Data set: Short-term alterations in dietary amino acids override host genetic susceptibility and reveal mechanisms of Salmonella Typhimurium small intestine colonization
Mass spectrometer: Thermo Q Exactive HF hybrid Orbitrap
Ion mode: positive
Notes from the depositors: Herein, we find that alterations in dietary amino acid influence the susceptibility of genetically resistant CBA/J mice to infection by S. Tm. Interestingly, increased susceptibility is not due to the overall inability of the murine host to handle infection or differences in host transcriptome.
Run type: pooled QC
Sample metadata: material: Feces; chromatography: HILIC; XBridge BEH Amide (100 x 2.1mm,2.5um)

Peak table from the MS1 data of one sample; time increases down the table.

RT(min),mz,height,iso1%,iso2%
7.39,70.0330,3.6e5,-,-
7.39,444.3180,3.5e5,-,-
7.39,705.4302,3.3e5,-,-
7.39,712.3776,3.1e5,-,-
7.39,84.0448,2.8e5,-,-
7.41,205.1184,1.6e6,-,-
7.41,966.0876,1.5e6,109,-
7.41,333.1767,1.0e6,14,-
7.41,184.0718,8.0e5,-,-
7.41,288.1554,7.9e5,-,-
7.41,175.0715,5.9e5,-,-
7.41,362.1920,5.7e5,-,-
7.41,216.1232,5.1e5,-,-
7.41,388.2191,5.1e5,-,-
7.41,522.2295,4.8e5,-,-
7.41,977.0790,4.5e5,97,-
7.41,524.2451,3.2e5,-,-
7.41,234.1337,3.2e5,-,-
7.41,370.7281,2.9e5,-,-
7.44,322.0798,2.6e6,13,5
7.44,112.0504,2.0e6,-,-
7.44,303.1178,1.3e6,13,-
7.44,148.0427,9.8e5,-,-
7.44,344.0617,4.6e5,-,-
7.44,433.1932,4.1e5,19,-
7.44,302.0989,3.7e5,-,-
7.44,404.2150,3.0e5,-,-
7.44,588.2996,2.8e5,-,-
7.46,249.6736,1.4e6,28,-
7.46,329.1818,8.7e5,19,-
7.46,601.2121,4.1e5,-,-
7.46,644.3717,3.9e5,-,-
7.46,562.2263,3.2e5,-,-
7.46,448.2404,3.1e5,-,-
7.46,520.2613,3.1e5,-,-
7.48,256.0928,8.6e5,-,-
7.48,533.2384,6.0e5,27,-
7.48,214.0822,5.8e5,-,-
7.48,236.1757,5.7e5,-,-
7.48,216.1344,5.6e5,-,-
7.48,200.1758,5.5e5,-,-
7.48,530.3296,2.8e5,-,-
7.48,277.1396,2.8e5,-,-
7.50,310.1395,1.0e6,-,-
7.50,347.1560,8.1e5,-,-
7.50,375.1873,6.5e5,-,-
7.50,405.2282,5.3e5,-,-
7.50,306.1659,5.3e5,-,-
7.50,230.1137,5.3e5,-,-
7.50,289.1506,4.6e5,-,-
7.50,307.0998,4.1e5,-,-
7.50,702.3566,4.0e5,-,-
7.50,264.1013,3.5e5,-,-
7.50,416.2143,2.9e5,-,-
7.50,503.2443,2.8e5,-,-
7.52,401.2871,1.7e6,13,-
7.52,246.1449,1.4e6,13,-
7.52,320.1815,5.4e5,15,-
7.52,560.3196,4.2e5,33,-
7.52,831.4930,4.1e5,43,-
7.52,450.2557,3.3e5,-,-
7.52,300.1553,3.1e5,-,-
7.52,618.3448,2.9e5,-,-
7.52,315.1775,2.8e5,-,-
7.55,414.1983,1.0e6,19,-
7.55,341.1818,8.0e5,18,-
7.55,189.1347,4.5e5,-,-
7.55,252.1707,4.3e5,-,-
7.55,232.1181,4.0e5,-,-
7.55,460.3130,4.0e5,22,-
7.55,532.1439,3.3e5,-,-
7.55,373.2558,3.2e5,-,-
7.55,272.1352,2.9e5,-,-
7.55,330.1659,2.8e5,-,-
7.57,311.1237,1.8e6,20,-
7.57,305.0842,4.4e5,-,-
7.57,572.2197,3.7e5,-,-
7.57,301.1504,3.6e5,-,-
7.57,659.3621,3.2e5,64,-
7.57,293.1134,2.9e5,-,-
7.57,488.2900,2.8e5,-,-
7.60,191.1027,2.5e6,-,-
7.60,416.2867,1.9e6,20,-
7.60,499.2665,9.9e5,32,-
7.60,181.1336,8.4e5,13,-
7.60,609.3298,7.0e5,47,-
7.60,233.1133,6.9e5,-,-
7.60,365.1390,5.5e5,-,-
7.60,383.2038,5.3e5,-,-
7.60,524.8009,5.1e5,58,-
7.60,274.1399,4.8e5,-,-
7.62,815.3868,8.2e5,39,-
7.62,430.3025,6.9e5,27,-
7.62,458.3084,5.7e5,-,-
7.62,231.0976,4.8e5,-,-
7.65,362.0859,2.0e6,14,-
7.65,873.5224,1.6e6,49,14
7.65,361.1716,8.5e5,12,-
7.65,152.0568,5.6e5,-,-
7.65,518.8056,5.4e5,57,-
7.65,368.1448,5.1e5,-,-
7.65,453.2819,4.8e5,28,-
7.65,437.2651,3.9e5,-,-
7.65,360.1873,3.8e5,-,-
7.65,278.1093,3.1e5,-,-
7.67,300.1054,1.9e6,13,-
7.67,374.1822,1.1e6,-,-
7.67,265.0853,9.5e5,-,-
7.67,245.1132,6.3e5,-,-
7.67,370.1971,6.1e5,-,-
7.67,559.3813,5.7e5,28,-
7.67,361.2080,4.3e5,-,-
7.67,600.3355,3.4e5,30,-
7.69,373.2808,1.7e6,19,-
7.69,387.2713,1.6e6,17,-
7.69,304.1503,8.7e5,12,-
7.69,258.1102,7.0e5,-,-
7.69,247.1401,4.9e5,-,-
7.69,393.2495,4.2e5,-,-
7.69,318.1659,3.6e5,-,-
7.69,577.2218,3.5e5,29,-
7.69,345.1767,3.1e5,-,-
7.69,368.2291,2.8e5,-,-
7.72,780.3883,1.5e6,40,13
7.72,227.1027,9.8e5,10,-
7.72,334.1607,6.9e5,-,-
7.72,431.2128,6.1e5,-,-
7.72,584.3240,5.9e5,66,-
7.72,262.1397,4.6e5,-,-
7.72,389.2030,4.3e5,-,-
7.72,391.2358,3.6e5,-,-
7.74,286.1509,1.1e6,11,-
7.74,173.0922,8.8e5,-,-
7.74,363.1872,4.6e5,-,-
7.74,274.0922,3.5e5,-,-
7.74,418.2296,3.2e5,-,-
7.74,665.3760,3.0e5,50,-
7.74,232.1290,3.0e5,-,-
7.77,252.1441,2.3e6,11,-
7.77,297.1081,1.2e6,-,-
7.77,362.1556,9.0e5,-,-
7.77,657.3200,5.7e5,34,-
7.79,102.0549,1.4e6,-,-
7.79,472.7694,7.6e5,52,-
7.79,362.2289,3.7e5,38,-
7.79,355.1973,3.7e5,-,-
7.79,405.1981,3.7e5,-,-
7.79,367.1611,3.4e5,-,-
7.79,149.0267,3.3e5,-,-
7.79,302.1346,3.3e5,-,-
7.81,201.0870,1.6e6,10,-
7.81,219.0976,1.3e6,-,-
7.81,326.1821,8.1e5,-,-
7.81,602.2782,7.7e5,27,-
7.81,515.2459,5.9e5,-,-
7.81,614.3869,5.5e5,35,-
7.81,226.1186,5.3e5,-,-
7.81,541.3455,5.2e5,-,-
7.81,519.2410,5.2e5,-,-
7.81,234.0872,4.5e5,-,-
7.81,190.0975,4.5e5,-,-
7.81,547.2719,4.3e5,-,-
7.81,736.8482,4.2e5,-,-
7.81,390.1980,4.2e5,-,-
7.84,267.1087,2.4e6,9,-
7.84,169.0584,1.2e6,-,-
7.84,101.0710,1.2e6,-,-
7.84,746.0714,5.7e5,110,-
7.84,149.0576,5.6e5,-,-
7.84,293.1454,3.6e5,-,-
7.84,532.1438,3.2e5,-,-
7.84,891.4338,2.9e5,-,-
7.86,359.2650,2.5e6,17,-
7.86,688.4059,1.1e6,38,-
7.86,642.2512,5.6e5,-,-
7.86,274.1397,5.2e5,-,-
7.86,490.1761,4.2e5,-,-
7.86,341.6792,4.2e5,-,-
7.86,171.0764,3.8e5,-,-
7.86,85.0288,3.7e5,-,-
7.86,682.3500,3.4e5,-,-
7.86,490.2141,3.2e5,-,-
7.86,554.2644,2.9e5,-,-
7.88,289.1503,9.4e5,-,-
7.88,290.1344,9.2e5,11,-
7.88,556.8026,7.7e5,49,-
7.88,342.1558,6.8e5,17,-
7.88,546.2878,5.8e5,-,-
7.88,446.2244,4.7e5,-,-
7.88,256.0925,3.5e5,-,-
7.90,763.9425,1.7e6,72,-
7.90,416.2867,1.6e6,22,-
7.90,206.1024,1.4e6,-,-
7.90,387.2712,1.1e6,19,-
7.90,370.2084,4.8e5,-,-
7.90,190.1186,4.4e5,-,-
7.90,352.1978,4.3e5,-,-
7.90,345.2493,3.4e5,-,-
7.90,390.1864,3.3e5,-,-
7.90,324.1300,3.3e5,-,-
